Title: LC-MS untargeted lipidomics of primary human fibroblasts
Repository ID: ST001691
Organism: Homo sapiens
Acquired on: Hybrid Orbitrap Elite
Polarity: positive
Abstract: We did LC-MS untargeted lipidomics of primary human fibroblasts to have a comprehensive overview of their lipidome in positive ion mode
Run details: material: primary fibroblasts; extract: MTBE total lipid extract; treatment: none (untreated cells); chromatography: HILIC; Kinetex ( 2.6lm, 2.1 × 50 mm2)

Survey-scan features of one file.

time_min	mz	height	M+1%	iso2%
0.79	485.290	1.7e6	30	3
0.79	543.343	8.1e5	31	-
0.79	530.348	3.7e5	27	4
0.79	558.379	2.6e5	28	5
0.79	572.395	1.8e5	30	-
0.79	986.600	1.5e5	69	-
0.79	544.363	1.5e5	33	-
0.79	211.110	1.5e5	-	-
0.79	236.113	1.0e5	-	-
0.79	337.201	8.3e4	18	-
0.79	529.327	8.0e4	24	-
0.79	325.225	5.2e4	-	-
0.79	351.180	3.7e4	-	-
0.79	369.183	3.5e4	-	-
0.79	386.209	2.9e4	-	-
0.79	337.165	2.6e4	-	-
0.79	288.123	2.2e4	-	-
0.79	522.238	2.2e4	-	-
0.79	321.242	2.1e4	-	-
0.79	295.154	1.9e4	-	-
0.79	323.149	1.7e4	-	-
0.79	516.331	1.6e4	-	-
0.79	253.180	1.5e4	-	-
0.79	518.311	1.4e4	-	-
0.79	627.400	1.3e4	-	-
0.79	991.555	1.2e4	-	-
0.80	267.172	9.5e5	13	1
0.80	507.271	9.8e4	37	-
0.80	282.279	7.6e4	-	-
0.80	548.525	5.4e4	-	-
0.80	288.254	4.7e4	-	-
0.80	340.261	4.4e4	-	-
0.80	354.277	3.3e4	-	-
0.80	399.251	2.8e4	-	-
0.80	576.556	2.8e4	-	-
0.80	586.410	1.9e4	-	-
0.80	303.232	1.7e4	-	-
0.80	499.269	1.6e4	-	-
0.80	323.185	1.4e4	-	-
0.80	237.185	1.4e4	-	-
